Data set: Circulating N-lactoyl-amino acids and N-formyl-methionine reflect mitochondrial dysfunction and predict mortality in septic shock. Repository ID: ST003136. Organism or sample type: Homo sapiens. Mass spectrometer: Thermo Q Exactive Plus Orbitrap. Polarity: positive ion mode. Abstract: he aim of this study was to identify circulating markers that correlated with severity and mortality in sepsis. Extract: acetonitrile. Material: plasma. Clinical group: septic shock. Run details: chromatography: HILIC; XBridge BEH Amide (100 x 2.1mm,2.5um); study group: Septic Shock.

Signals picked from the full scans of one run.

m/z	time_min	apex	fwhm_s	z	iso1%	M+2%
125.071	1.40	4.3e5	5	-	-	-
75.055	1.40	2.3e5	6	-	-	-
118.123	1.43	1.7e6	6	-	-	-
90.091	1.43	1.0e6	7	-	-	-
72.081	1.43	5.1e5	5	-	-	-
118.086	1.43	3.6e5	8	-	-	-
86.096	1.43	2.8e5	12	-	-	-
199.169	1.43	2.3e5	4	-	-	-
114.066	1.43	1.4e5	5	-	-	-
233.915	1.45	1.0e6	3	-	-	-
254.009	1.45	9.5e5	5	-	-	-
278.015	1.45	6.9e5	3	-	-	-
128.071	1.45	6.8e5	3	-	-	-
93.070	1.45	6.2e5	5	-	-	-
149.060	1.45	4.6e5	7	-	-	-
239.139	1.45	3.7e5	5	-	-	-
166.086	1.45	1.6e5	4	-	-	-
81.070	1.46	1.5e6	6	-	-	-
207.159	1.46	1.2e6	5	-	-	-
110.060	1.46	1.2e6	5	-	-	-
581.239	1.46	1.2e6	5	-	-	-
283.108	1.46	1.1e6	5	-	-	-
172.133	1.46	8.7e5	5	-	-	-
260.059	1.46	7.6e5	5	-	-	-
183.102	1.46	6.5e5	6	-	-	-
207.091	1.46	5.8e5	5	-	-	-
142.123	1.46	5.5e5	5	-	-	-
228.196	1.46	4.8e5	5	-	-	-
130.086	1.46	4.6e5	5	-	-	-
305.113	1.46	3.6e5	7	-	-	-
155.107	1.46	3.3e5	5	-	-	-
118.065	1.46	3.2e5	7	-	-	-
169.097	1.46	2.9e5	5	-	-	-
108.044	1.46	2.5e5	5	-	-	-
131.107	1.46	2.3e5	6	-	-	-
169.122	1.46	2.0e5	7	-	-	-
141.091	1.46	1.9e5	5	-	-	-
128.107	1.46	1.6e5	5	-	-	-
273.054	1.48	1.6e6	5	-	-	-
149.117	1.48	1.6e6	6	-	-	-
790.574	1.48	1.4e6	5	1	58	-
822.635	1.48	1.2e6	8	1	70	24
279.064	1.48	1.1e6	6	-	-	-
830.568	1.48	7.6e5	5	-	-	-
227.164	1.48	6.6e5	5	-	-	-
88.288	1.48	6.3e5	5	-	-	-
820.583	1.48	6.0e5	6	-	-	-
92.731	1.48	5.1e5	3	-	-	-
321.191	1.48	4.6e5	5	-	-	-
848.653	1.48	4.5e5	7	1	52	-
816.590	1.48	4.4e5	6	-	-	-
325.248	1.48	4.3e5	6	-	-	-
196.146	1.48	4.2e5	5	-	-	-
338.217	1.48	3.7e5	5	-	-	-
88.399	1.48	3.0e5	5	-	-	-
876.681	1.48	2.1e5	12	-	-	-
155.143	1.48	1.8e5	5	-	-	-
872.652	1.48	1.5e5	5	-	-	-
122.096	1.48	1.4e5	8	-	-	-
89.728	1.50	1.5e6	5	-	-	-
804.554	1.50	1.1e6	5	1	46	-
193.134	1.50	8.5e5	6	-	-	-
182.081	1.50	7.6e5	8	-	-	-
125.000	1.50	5.6e5	5	-	-	-
89.615	1.50	5.1e5	5	-	-	-
86.726	1.50	4.8e5	6	-	-	-
748.526	1.50	4.4e5	6	1	68	-
85.397	1.50	3.6e5	5	-	-	-
257.150	1.50	3.3e5	7	-	-	-
750.543	1.50	3.0e5	6	-	-	-
822.599	1.50	3.0e5	7	-	-	-
217.131	1.50	2.4e5	5	-	-	-
90.288	1.50	2.1e5	7	-	-	-
251.185	1.50	1.9e5	6	-	-	-
71.072	1.50	1.4e5	6	-	-	-
792.552	1.52	4.4e5	8	1	78	-
403.092	1.52	3.6e5	5	-	-	-
195.639	1.52	3.1e5	8	-	-	-
850.667	1.52	2.8e5	8	-	-	-
82.506	1.52	1.4e5	7	-	-	-
768.553	1.54	1.2e6	8	1	57	-
87.174	1.54	1.2e6	8	-	-	-
87.510	1.54	7.6e5	6	1	11	-
82.052	1.54	7.6e5	6	-	-	-
394.222	1.54	6.5e5	6	-	-	-
98.984	1.54	6.3e5	8	-	-	-
87.286	1.54	5.9e5	8	-	-	-
86.948	1.54	3.2e5	7	-	-	-
98.047	1.54	3.0e5	6	-	-	-
724.527	1.54	3.0e5	6	-	-	-
84.059	1.54	2.7e5	5	-	-	-
185.077	1.54	2.3e5	10	-	-	-
152.067	1.54	1.9e5	9	-	-	-
213.098	1.54	1.7e5	6	-	-	-
730.538	1.56	1.8e6	6	1	40	-
84.619	1.56	1.8e6	5	-	-	-
744.553	1.56	1.6e6	6	1	63	-
87.398	1.56	1.6e6	8	-	-	-
746.568	1.56	1.3e6	7	1	41	18
764.522	1.56	1.0e6	6	1	56	-
740.523	1.56	8.3e5	6	1	46	27
137.071	1.56	6.6e5	27	-	-	-
249.160	1.56	6.3e5	6	-	-	-
772.619	1.56	5.9e5	7	1	41	-
766.538	1.56	5.5e5	5	1	58	-
189.639	1.56	4.3e5	8	-	-	-
81.393	1.56	4.3e5	6	-	-	-
754.538	1.56	4.1e5	7	-	-	-
87.060	1.56	3.8e5	8	-	-	-
755.542	1.56	3.7e5	6	-	-	-
752.559	1.56	2.6e5	8	-	-	-
716.558	1.56	2.2e5	6	-	-	-
111.043	1.56	1.9e5	5	-	-	-
170.847	1.56	1.8e5	5	-	-	-
746.605	1.58	1.5e6	7	1	38	-
774.598	1.58	8.1e5	9	1	54	-
798.564	1.58	6.3e5	5	-	-	-
706.538	1.58	6.2e5	6	1	28	-
718.573	1.58	5.3e5	9	1	63	-
716.524	1.58	4.6e5	6	1	43	-
193.144	1.58	4.3e5	6	-	-	-
84.731	1.58	4.1e5	7	-	-	-
194.139	1.58	3.9e5	5	-	-	-
86.096	1.58	3.1e5	15	-	-	-
234.134	1.58	2.1e5	5	-	-	-
800.576	1.58	2.0e5	5	-	-	-
189.890	1.58	2.0e5	7	-	-	-
81.504	1.58	1.7e5	5	-	-	-
74.096	1.60	1.4e6	5	-	-	-
143.107	1.60	5.6e5	3	-	-	-
159.102	1.60	5.4e5	5	-	-	-
184.068	1.60	3.7e5	10	-	-	-
125.096	1.60	3.2e5	5	-	-	-
215.175	1.60	2.7e5	5	-	-	-
211.169	1.60	2.3e5	5	-	-	-
329.232	1.60	2.2e5	8	-	-	-
229.101	1.60	1.9e5	5	-	-	-
197.129	1.60	1.8e5	8	-	-	-
689.559	1.62	1.8e6	5	1	39	-
207.149	1.62	1.5e6	6	1	13	-
673.528	1.62	1.5e6	3	1	47	-
785.649	1.62	1.5e6	5	1	49	17
757.622	1.62	1.4e6	5	-	-	-
140.071	1.62	1.4e6	8	-	-	-
84.282	1.62	1.3e6	6	-	-	-
252.054	1.62	1.2e6	11	-	-	-
428.374	1.62	1.2e6	3	-	-	-
774.563	1.62	1.2e6	5	1	55	-
463.132	1.62	1.2e6	5	1	14	15
472.217	1.62	9.6e5	3	-	-	-
244.166	1.62	8.9e5	8	-	-	-
783.635	1.62	8.6e5	5	1	48	-
157.097	1.62	8.3e5	8	-	-	-
125.000	1.62	7.2e5	11	-	-	-
508.303	1.62	7.1e5	7	-	-	-
776.579	1.62	6.5e5	5	-	-	-
755.607	1.62	6.5e5	3	1	30	-
78.061	1.62	6.2e5	3	-	-	-
904.590	1.62	5.9e5	3	1	54	-
517.052	1.62	5.5e5	5	-	-	-
717.589	1.62	5.5e5	5	-	-	-
78.285	1.62	5.5e5	3	-	-	-
396.311	1.62	5.1e5	5	-	-	-
715.575	1.62	4.6e5	3	-	-	-
139.087	1.62	4.4e5	9	-	-	-
221.090	1.62	3.9e5	5	-	-	-
459.214	1.62	3.7e5	7	-	-	-
687.544	1.62	3.4e5	3	-	-	-
797.656	1.62	3.4e5	5	-	-	-
230.248	1.62	3.3e5	5	-	-	-
627.535	1.62	3.1e5	5	-	-	-
216.105	1.62	3.0e5	7	-	-	-
799.668	1.62	3.0e5	8	-	-	-
725.558	1.62	2.6e5	3	-	-	-
358.277	1.62	2.6e5	3	-	-	-
521.298	1.62	2.5e5	5	-	-	-
840.623	1.62	2.3e5	13	-	-	-
257.161	1.62	2.2e5	9	-	-	-
699.544	1.62	2.2e5	3	-	-	-
422.326	1.62	2.1e5	5	-	-	-
90.183	1.62	2.1e5	5	-	-	-
506.360	1.62	2.1e5	7	-	-	-
717.559	1.62	2.0e5	9	-	-	-
371.327	1.62	1.8e5	5	-	-	-
743.606	1.62	1.4e5	5	-	-	-
300.290	1.62	1.2e5	5	-	-	-
372.311	1.64	1.0e6	5	1	20	-
201.160	1.64	9.3e5	7	-	-	-
135.102	1.64	7.4e5	13	-	-	-
330.246	1.64	6.1e5	5	-	-	-
816.622	1.64	5.7e5	8	1	61	-
157.084	1.64	4.5e5	7	-	-	-
152.128	1.64	4.0e5	9	-	-	-
117.091	1.64	3.1e5	18	-	-	-
818.637	1.64	3.0e5	9	1	42	-
550.387	1.64	2.5e5	5	-	-	-
572.371	1.64	1.8e5	5	-	-	-
84.081	1.64	1.1e5	19	-	-	-
480.345	1.66	1.0e6	6	1	44	-
366.236	1.66	4.2e5	6	-	-	-
